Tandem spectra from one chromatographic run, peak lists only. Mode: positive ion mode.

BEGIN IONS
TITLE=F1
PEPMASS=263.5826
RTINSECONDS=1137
133.0643 100
218.9945 34
261.0168 21
249.0215 19
135.0839 11
139.0409 11
151.0950 9
133.1083 8
245.1915 8
170.9779 7
234.0591 7
121.0321 6
260.0129 6
188.9840 6
134.0639 5
192.1836 5
188.0137 5
166.9875 4
END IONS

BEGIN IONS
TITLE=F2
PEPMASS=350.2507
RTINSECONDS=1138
113.0600 100
333.2258 82
145.1220 19
203.1627 17
307.0133 14
133.0648 11
314.3103 9
136.0585 8
261.2106 8
203.1757 8
202.1083 6
333.2518 5
332.1840 5
55.0214 5
141.0910 5
332.2122 4
199.1365 4
304.1222 4
END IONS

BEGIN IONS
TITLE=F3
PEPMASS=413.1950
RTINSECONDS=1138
133.0660 100
279.1215 71
413.1938 62
395.2345 17
151.0723 15
129.0540 15
325.0993 13
135.0804 13
111.0425 12
197.0802 9
263.1236 8
126.0902 8
307.1441 8
325.2239 7
244.1252 6
69.0351 5
261.1098 5
202.1007 5
END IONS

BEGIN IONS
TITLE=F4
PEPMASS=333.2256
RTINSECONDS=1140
113.0609 100
208.1121 11
69.0734 11
87.0873 10
280.2389 10
59.0512 10
145.1182 9
315.2014 7
209.1099 6
122.0832 6
261.2224 5
57.0718 5
217.0644 5
203.1678 4
55.0237 4
73.0697 4
280.2234 3
280.2564 3
END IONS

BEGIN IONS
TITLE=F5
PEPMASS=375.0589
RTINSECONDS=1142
256.2357 100
255.2329 30
359.0670 6
281.1040 4
END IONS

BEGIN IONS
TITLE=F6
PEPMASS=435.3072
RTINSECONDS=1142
435.3094 100
376.2647 59
60.0585 30
273.1732 3
417.2550 3
337.2148 2
END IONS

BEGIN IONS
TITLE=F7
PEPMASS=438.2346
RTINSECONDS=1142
438.2291 100
420.2249 87
378.2810 6
378.2554 4
378.2427 3
377.2502 3
END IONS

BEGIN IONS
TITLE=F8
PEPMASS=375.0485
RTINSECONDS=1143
256.2360 100
255.2321 31
359.0645 6
281.1006 3
373.1621 3
END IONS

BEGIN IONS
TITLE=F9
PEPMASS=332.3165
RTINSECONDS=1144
279.2329 100
332.3183 77
297.2425 19
261.2218 8
243.2116 6
122.0819 4
315.2566 3
149.1303 3
END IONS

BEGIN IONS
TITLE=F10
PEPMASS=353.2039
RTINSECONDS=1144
353.1995 100
281.1023 27
223.1018 13
335.1909 2
317.2069 2
335.2095 1
241.1090 1
END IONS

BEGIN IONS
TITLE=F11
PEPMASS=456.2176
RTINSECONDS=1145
238.0657 100
368.1683 65
398.2424 43
268.0775 27
236.0536 13
224.0431 12
240.0740 10
376.2460 10
366.1588 10
353.2013 9
323.2550 5
410.1731 4
368.2047 4
364.1328 4
350.1482 4
350.1701 4
267.0712 3
220.0502 3
END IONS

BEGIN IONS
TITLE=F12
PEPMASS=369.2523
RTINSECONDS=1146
239.0744 100
369.2516 83
351.1510 70
351.1737 41
302.2041 38
295.2326 33
277.2253 32
195.1417 31
213.1640 29
323.1906 26
351.2584 26
170.1199 24
302.1900 14
321.1514 13
354.2239 10
319.2057 10
237.0586 8
341.2215 7
END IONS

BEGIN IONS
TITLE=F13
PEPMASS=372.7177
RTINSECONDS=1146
357.0677 100
268.9962 35
267.0002 9
355.0737 7
369.1710 7
267.9955 6
356.0769 5
73.0478 4
287.0024 3
END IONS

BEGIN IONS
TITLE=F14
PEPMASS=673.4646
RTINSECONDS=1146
653.4529 100
359.2182 76
617.4398 56
341.2073 53
323.1935 41
599.4260 17
635.4421 14
587.4338 13
339.2071 12
635.4630 11
337.2338 9
517.3633 7
359.1740 6
257.1140 5
569.4127 5
637.3691 5
637.4073 5
321.1924 4
END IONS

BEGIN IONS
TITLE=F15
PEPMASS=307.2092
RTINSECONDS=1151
217.1405 100
307.2131 86
219.1567 83
265.1985 40
247.1925 18
245.1762 9
245.1646 8
289.1746 6
219.0668 6
289.0950 5
187.1013 5
117.0357 5
149.0774 4
91.0518 4
263.1470 4
161.1268 3
215.1377 3
END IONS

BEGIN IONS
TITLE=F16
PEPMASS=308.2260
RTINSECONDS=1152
218.1438 100
220.1603 77
266.2011 46
248.1916 26
217.1434 21
246.1746 17
219.1569 17
290.1838 11
265.2064 7
247.1897 5
202.1094 4
233.1335 4
216.1271 4
245.1771 3
267.0516 3
289.0863 3
END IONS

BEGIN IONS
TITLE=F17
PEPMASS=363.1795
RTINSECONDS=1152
302.1596 100
184.1340 67
363.1765 48
242.1384 13
127.0386 10
163.0693 10
124.1151 8
345.2196 8
202.1013 7
317.0757 6
327.2350 5
317.2103 5
307.0420 5
272.1521 4
242.1559 4
123.1161 4
345.1755 4
189.0940 4
END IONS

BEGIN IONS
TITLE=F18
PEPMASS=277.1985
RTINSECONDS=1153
217.1398 100
219.1581 51
117.0701 19
259.1943 8
135.0604 8
135.1147 7
75.0297 6
117.0795 6
157.1056 5
241.1955 5
91.0554 4
193.1236 4
161.1294 4
149.0763 3
149.1280 3
231.1471 3
142.9428 3
221.1587 3
END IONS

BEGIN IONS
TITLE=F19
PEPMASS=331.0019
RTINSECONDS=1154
176.9908 100
98.9841 81
252.9991 57
174.9925 52
254.9949 28
313.1801 23
268.2016 22
331.0041 10
259.0913 9
296.1929 7
296.2269 7
189.0883 7
113.0613 7
233.1355 7
313.0435 6
273.1515 5
215.0197 5
187.0760 4
END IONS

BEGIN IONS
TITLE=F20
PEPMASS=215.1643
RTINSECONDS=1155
127.1111 100
159.0329 39
141.0068 21
157.0361 17
109.0985 16
158.0313 15
128.9993 14
127.0220 13
145.0994 12
175.0393 12
97.0991 11
157.0278 11
197.1331 11
182.9973 10
145.1096 8
95.0820 7
197.0988 7
151.0744 7
END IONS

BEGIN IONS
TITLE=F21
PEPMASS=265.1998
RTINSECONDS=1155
217.1419 100
219.1566 94
245.1733 31
265.1976 26
247.1859 18
91.0578 3
END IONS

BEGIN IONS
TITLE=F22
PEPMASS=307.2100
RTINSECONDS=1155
219.1564 100
217.1415 88
307.2086 83
265.1980 49
247.1872 29
245.1732 22
237.1696 8
129.0731 4
159.1187 4
149.0857 4
91.0539 3
149.0764 3
215.1195 3
157.1046 3
END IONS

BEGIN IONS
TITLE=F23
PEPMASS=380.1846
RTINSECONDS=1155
380.1828 100
136.0525 52
286.1651 11
124.1141 8
218.1295 7
162.0645 2
123.1127 2
145.0535 2
138.1241 2
162.0740 2
END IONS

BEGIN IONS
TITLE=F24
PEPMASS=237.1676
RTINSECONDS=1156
219.1558 100
217.1401 81
191.0871 14
209.0948 9
163.1129 6
237.1711 4
209.1085 3
135.0618 3
219.0822 3
END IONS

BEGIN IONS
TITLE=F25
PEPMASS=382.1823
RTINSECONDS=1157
382.1801 100
138.0488 49
286.1616 16
124.1145 7
164.0623 4
145.0493 4
220.1273 4
123.1215 3
293.2083 2
END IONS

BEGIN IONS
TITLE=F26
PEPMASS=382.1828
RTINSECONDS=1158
382.1844 100
138.0477 59
286.1702 14
136.0504 7
124.1067 6
143.0935 4
319.1131 4
220.1226 4
329.2650 3
173.1583 3
123.1159 3
347.2362 2
124.1134 2
END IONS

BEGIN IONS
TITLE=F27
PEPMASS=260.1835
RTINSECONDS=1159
217.1414 100
219.1574 68
260.1813 13
91.0548 7
237.1616 4
215.1291 3
END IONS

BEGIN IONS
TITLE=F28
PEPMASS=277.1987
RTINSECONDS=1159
217.1409 100
219.1540 56
117.0735 32
259.2051 14
221.1143 6
188.9855 6
149.1445 6
236.0755 6
135.1137 6
127.0926 5
91.0583 5
189.1041 5
75.0270 4
149.0249 3
259.0632 3
127.0981 3
END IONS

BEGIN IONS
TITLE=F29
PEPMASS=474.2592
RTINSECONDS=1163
60.0576 100
438.3156 16
439.3205 6
133.0642 4
END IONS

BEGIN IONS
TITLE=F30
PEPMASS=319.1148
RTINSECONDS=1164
273.2217 100
301.1719 36
301.2153 32
225.1255 18
301.2316 17
151.1347 16
133.0712 14
259.2325 13
173.0117 12
270.1321 12
157.0489 10
150.1264 10
161.0973 9
245.1563 8
202.1065 8
255.2139 7
281.0874 7
258.8603 6
END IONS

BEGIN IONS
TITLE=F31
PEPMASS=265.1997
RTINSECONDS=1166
217.1408 100
219.1566 82
245.1724 29
265.1990 25
247.1875 20
135.0603 3
219.0476 3
END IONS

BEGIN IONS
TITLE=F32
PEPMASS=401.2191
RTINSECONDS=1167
201.1117 100
401.2193 32
129.0539 22
282.2497 21
183.1015 15
255.1567 12
311.1483 9
111.0442 6
329.1636 5
273.1762 5
281.2413 4
329.1792 4
55.0599 4
311.1595 4
END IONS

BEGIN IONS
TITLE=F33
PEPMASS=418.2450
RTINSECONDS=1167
401.2131 100
201.1114 53
329.1610 17
183.1019 14
311.1492 13
129.0560 12
418.2459 7
383.2050 6
293.1451 3
END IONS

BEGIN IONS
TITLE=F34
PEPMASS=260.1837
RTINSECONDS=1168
217.1413 100
219.1566 75
260.1833 20
135.0649 4
91.0559 4
207.1762 4
149.0755 3
END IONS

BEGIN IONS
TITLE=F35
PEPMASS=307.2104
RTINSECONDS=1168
217.1419 100
219.1568 94
307.2100 77
265.1980 47
245.1716 27
247.1863 14
135.0638 6
219.0524 6
247.1985 4
91.0561 4
237.1665 3
END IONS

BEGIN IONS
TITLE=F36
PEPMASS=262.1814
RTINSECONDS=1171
219.1403 100
221.1569 67
262.1831 46
227.1994 17
218.1478 15
234.1310 11
233.1893 7
204.0123 7
221.1798 6
244.1730 6
145.9656 6
245.0634 4
227.1818 3
191.1827 3
END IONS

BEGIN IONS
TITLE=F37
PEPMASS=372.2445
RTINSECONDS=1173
356.0696 100
372.2428 47
268.0003 41
267.0004 18
73.0484 5
282.0532 5
355.0623 3
END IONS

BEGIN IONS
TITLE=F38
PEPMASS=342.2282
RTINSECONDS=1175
168.1388 100
123.1188 64
342.2262 54
210.1825 41
324.0213 21
202.0919 17
255.1136 16
86.0639 15
265.1183 13
296.1143 9
277.9999 9
225.1329 8
324.2918 7
306.2544 7
284.2912 7
251.1254 6
314.2375 5
133.0622 5
END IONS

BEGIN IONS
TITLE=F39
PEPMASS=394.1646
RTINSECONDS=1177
377.2611 100
394.1591 90
136.0527 58
235.1035 13
307.0696 11
279.0229 11
142.0934 10
174.9496 8
377.2818 8
335.1989 8
218.1407 6
306.0223 4
261.1600 3
END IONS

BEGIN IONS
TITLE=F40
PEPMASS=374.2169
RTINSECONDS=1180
374.2167 100
358.0700 99
269.9963 33
160.0966 30
256.1526 27
288.1797 25
268.9994 20
124.1118 18
356.0702 8
269.0116 7
186.1094 5
255.2258 5
123.1164 5
73.0479 4
293.2221 4
87.0445 4
268.0038 4
END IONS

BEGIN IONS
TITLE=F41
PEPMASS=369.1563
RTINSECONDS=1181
225.1131 100
256.2175 36
295.2180 33
277.2201 16
351.1710 12
277.2062 11
60.0607 10
171.0994 4
END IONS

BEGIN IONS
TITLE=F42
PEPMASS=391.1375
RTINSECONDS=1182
391.1342 100
149.0253 45
373.2170 10
225.1138 9
333.2076 7
167.0313 7
113.0611 7
367.1932 6
358.0753 6
319.1273 5
225.0631 4
225.1367 4
223.0590 4
279.1747 4
373.2959 4
358.0500 4
373.2673 4
332.1050 3
END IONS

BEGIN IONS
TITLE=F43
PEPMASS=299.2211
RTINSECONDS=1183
283.0508 100
299.2169 63
281.2442 13
281.0491 12
187.0008 12
197.1178 11
257.2539 11
130.9398 10
267.0130 10
281.2140 10
129.0565 10
197.1892 9
281.2003 8
263.2404 7
161.1314 7
245.2246 7
211.1670 6
243.0657 5
END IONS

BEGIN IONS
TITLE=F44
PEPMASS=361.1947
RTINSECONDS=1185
361.1941 100
343.2433 9
170.1178 8
315.1900 8
343.2141 6
202.1048 6
320.1096 5
343.1910 5
273.1422 4
305.0370 4
60.0579 4
315.2397 3
330.2180 3
251.1340 2
199.1787 2
193.1442 2
303.2359 2
155.0522 2
END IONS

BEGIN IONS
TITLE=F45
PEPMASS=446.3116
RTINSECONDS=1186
342.0158 100
429.2836 62
341.0204 30
235.1731 20
359.2084 18
430.0815 15
430.1058 12
324.9708 11
209.1200 11
147.0672 10
191.1429 9
165.0978 8
133.0827 6
148.0656 6
208.0316 5
177.1113 5
325.9991 4
359.2303 4
END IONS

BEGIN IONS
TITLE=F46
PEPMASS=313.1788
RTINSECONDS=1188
313.1822 100
295.2302 47
277.2125 21
295.1792 15
123.1137 12
149.0205 11
91.0536 9
171.1129 8
249.2299 8
277.1541 7
257.2513 7
221.1920 7
269.1510 6
267.0386 6
245.1537 6
157.0883 5
249.2164 5
149.1336 5
END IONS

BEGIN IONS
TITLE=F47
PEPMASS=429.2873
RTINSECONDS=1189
341.0204 100
412.2348 29
359.2118 23
235.1693 21
383.2032 17
133.0830 17
133.0699 13
147.0689 12
165.0901 11
235.1184 11
341.0862 11
89.0618 11
121.0643 10
149.0932 10
411.2404 10
279.1233 10
385.0896 9
323.0167 9
END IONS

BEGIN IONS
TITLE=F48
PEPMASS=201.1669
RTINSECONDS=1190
201.1674 100
155.1251 83
182.9638 13
159.9740 10
155.9735 8
137.9649 6
173.1408 6
73.0482 4
141.9343 4
141.9595 4
141.9454 3
183.0085 3
81.0736 3
127.0874 3
143.0003 3
129.0578 3
137.0997 3
147.1247 3
END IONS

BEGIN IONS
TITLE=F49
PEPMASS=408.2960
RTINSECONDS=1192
113.0601 100
391.2758 76
261.2049 29
145.1232 24
189.1178 21
141.0938 13
175.1273 12
203.1640 11
362.2146 9
257.1806 7
87.0844 6
69.0711 6
85.0641 5
203.1776 5
55.0222 4
117.0895 4
59.0536 3
END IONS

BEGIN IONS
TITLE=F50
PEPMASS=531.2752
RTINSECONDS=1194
119.0859 100
133.0645 26
263.1279 19
531.2706 16
397.2136 5
397.1931 4
307.1141 3
END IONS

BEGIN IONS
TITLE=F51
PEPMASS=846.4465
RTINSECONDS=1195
415.2115 100
119.0861 63
281.1397 25
135.0801 21
147.0673 4
295.1186 3
END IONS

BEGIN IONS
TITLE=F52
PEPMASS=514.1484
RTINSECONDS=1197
261.0210 100
248.0142 62
274.0304 50
468.1342 43
245.9838 40
169.9662 27
327.2025 27
304.0431 25
334.0537 24
278.0238 17
262.0298 17
497.3642 17
380.0598 16
514.1477 14
133.0879 14
189.9559 13
119.0862 13
173.9605 11
END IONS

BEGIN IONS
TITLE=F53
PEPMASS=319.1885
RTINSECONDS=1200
170.1172 100
123.1139 46
125.0959 31
133.0994 31
151.1147 27
301.2081 26
261.0853 26
225.1754 23
122.1135 22
84.0463 17
173.0213 16
203.1504 14
243.1790 14
301.2210 14
283.2017 13
114.0577 13
302.1592 10
139.1075 9
END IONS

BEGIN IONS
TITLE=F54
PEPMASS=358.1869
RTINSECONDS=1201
317.1233 100
115.0383 48
305.2445 39
341.2056 32
166.0837 31
241.0851 29
301.1099 27
204.1787 25
226.0912 22
109.0637 20
120.0862 17
340.1288 16
147.1205 16
225.0838 16
312.1768 14
105.0349 13
123.1158 12
312.1428 12
END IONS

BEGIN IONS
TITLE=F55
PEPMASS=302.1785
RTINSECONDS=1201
123.1166 100
225.0928 91
261.0881 83
258.0816 47
170.1185 25
241.2177 23
106.0866 22
277.0535 14
197.0932 11
226.2144 11
84.0441 9
83.0522 8
284.0694 8
302.1819 8
114.0548 8
173.0127 8
125.0930 8
267.1927 7
END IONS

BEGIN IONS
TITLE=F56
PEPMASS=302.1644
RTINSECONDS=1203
261.0885 100
258.0782 56
123.1160 50
225.0954 36
170.1205 29
258.0919 25
83.0519 16
277.0519 16
222.0973 14
106.0901 12
221.0958 12
284.0879 12
122.1077 9
193.0955 9
226.2148 7
284.0695 7
125.0988 7
267.0852 7
END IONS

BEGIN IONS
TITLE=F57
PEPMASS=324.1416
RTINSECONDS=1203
277.1434 100
155.0317 47
278.0555 14
123.1175 11
307.2240 10
236.1026 8
306.1813 7
306.0493 5
295.1547 5
236.1655 4
176.9668 4
306.2067 4
289.2113 4
289.2449 4
288.2236 3
277.1135 3
250.1010 3
123.1239 3
END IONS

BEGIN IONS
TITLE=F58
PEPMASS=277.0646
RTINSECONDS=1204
217.1385 100
219.1565 61
117.0720 38
149.0769 15
188.9902 9
217.1646 6
259.1604 6
237.1631 5
219.0482 5
93.0379 5
189.1255 5
173.0133 4
259.2006 4
235.1701 4
87.0619 4
93.0656 3
END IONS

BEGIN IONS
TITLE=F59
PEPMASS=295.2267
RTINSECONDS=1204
277.2135 100
295.2237 62
133.0638 10
239.1240 10
171.1012 8
249.2259 8
165.1300 8
277.1779 6
277.1219 5
179.1381 5
193.1226 4
125.0894 4
193.0769 4
249.0800 4
239.0895 4
231.2102 4
207.1644 3
175.1431 3
END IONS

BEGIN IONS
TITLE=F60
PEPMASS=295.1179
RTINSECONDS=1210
277.2167 100
249.2244 14
259.2078 13
295.1176 9
171.1075 8
165.1292 7
135.1206 6
231.2077 6
133.0637 5
193.1616 4
249.0642 4
239.1188 4
137.1012 4
163.1472 4
181.1219 4
121.1022 4
149.1364 4
221.1570 3
END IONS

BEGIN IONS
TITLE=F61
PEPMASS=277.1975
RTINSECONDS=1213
217.1386 100
219.1546 33
117.0744 17
149.1306 8
75.0268 7
259.2187 6
207.1500 5
135.0628 5
221.1136 5
135.1214 4
259.1716 3
237.1683 3
93.0366 3
END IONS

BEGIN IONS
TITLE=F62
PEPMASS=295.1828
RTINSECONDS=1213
295.1824 100
277.2171 45
239.1264 6
249.2221 5
259.2063 3
249.0525 3
241.1974 3
195.1375 2
133.0642 2
165.1296 2
173.1354 1
175.1486 1
END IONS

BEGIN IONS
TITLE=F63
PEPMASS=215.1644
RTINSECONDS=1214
127.1116 100
198.0761 35
157.0356 27
109.1018 22
142.0002 19
197.1279 17
197.1567 16
159.0298 16
145.1122 12
174.0142 11
197.1881 9
158.0309 9
187.0881 8
155.1028 8
83.0836 7
127.0201 6
196.9692 5
192.0560 5
END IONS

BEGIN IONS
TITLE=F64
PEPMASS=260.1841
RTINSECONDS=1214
217.1402 100
219.1562 67
260.1814 10
91.0549 3
135.0626 3
149.0777 3
END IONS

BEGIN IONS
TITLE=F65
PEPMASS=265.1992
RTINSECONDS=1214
217.1405 100
219.1567 85
265.1967 20
245.1721 20
247.1871 13
149.0789 3
END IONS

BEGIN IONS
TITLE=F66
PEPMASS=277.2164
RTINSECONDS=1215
217.1391 100
219.1579 55
117.0726 31
259.2003 10
149.1340 9
91.0531 9
75.0273 8
135.1199 7
235.1722 5
159.1208 5
149.0751 5
135.0601 4
189.1062 3
213.1640 3
149.0243 3
END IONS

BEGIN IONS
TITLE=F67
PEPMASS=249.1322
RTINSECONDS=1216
207.0841 100
179.0535 91
231.1252 51
231.2065 49
185.1315 49
161.0966 44
193.0522 37
163.0613 33
231.1118 30
137.0574 28
181.0625 22
181.0758 22
175.1187 21
205.1183 18
117.0691 18
176.0984 15
219.1402 14
157.0340 13
END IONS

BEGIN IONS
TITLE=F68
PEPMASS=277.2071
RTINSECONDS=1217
217.1403 100
219.1565 58
117.0738 35
135.1156 12
149.1344 9
241.1954 9
235.1685 9
75.0272 8
93.0710 7
159.1188 6
91.0531 6
147.1143 6
221.1586 5
206.9849 5
121.0982 5
163.1429 4
160.9536 4
189.9813 4
END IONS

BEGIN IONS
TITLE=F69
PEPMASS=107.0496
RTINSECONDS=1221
61.0314 100
107.0498 21
89.0615 12
END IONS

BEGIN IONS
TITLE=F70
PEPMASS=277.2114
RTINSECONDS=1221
217.1373 100
219.1582 52
117.0720 29
259.2075 17
207.1312 13
139.1115 11
149.0788 8
75.0272 7
171.1150 7
149.1352 6
165.1338 5
135.1154 5
159.1197 5
123.1183 5
163.1618 4
179.1395 4
188.9938 4
189.1626 4
END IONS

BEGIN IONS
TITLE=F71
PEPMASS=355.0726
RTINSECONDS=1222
355.0709 100
266.9985 46
73.0489 7
299.1490 5
272.8747 4
267.1139 4
250.9686 3
319.2274 3
337.1945 3
351.1861 3
281.0446 3
319.2055 3
337.1760 2
285.0147 2
339.2306 2
337.2353 2
295.1467 2
351.1636 2
END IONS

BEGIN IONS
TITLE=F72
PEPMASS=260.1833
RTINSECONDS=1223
217.1415 100
219.1575 65
260.1828 18
91.0565 3
END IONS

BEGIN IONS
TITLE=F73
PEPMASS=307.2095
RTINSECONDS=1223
217.1414 100
219.1585 93
307.2102 67
265.1995 49
247.1873 25
245.1705 21
289.1824 4
237.1655 4
91.0558 4
END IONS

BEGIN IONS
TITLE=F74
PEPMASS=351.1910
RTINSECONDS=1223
351.1860 100
333.1726 14
333.2386 6
239.0645 3
277.0931 2
147.1188 2
232.1392 2
315.1252 2
305.1868 2
272.0575 1
315.1854 1
203.1013 1
END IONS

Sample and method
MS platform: TripleTOF 5600
Run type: medium control
Method: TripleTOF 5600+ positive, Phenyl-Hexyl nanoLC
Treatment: 5.13 M NaCl
Material: culture medium
Project: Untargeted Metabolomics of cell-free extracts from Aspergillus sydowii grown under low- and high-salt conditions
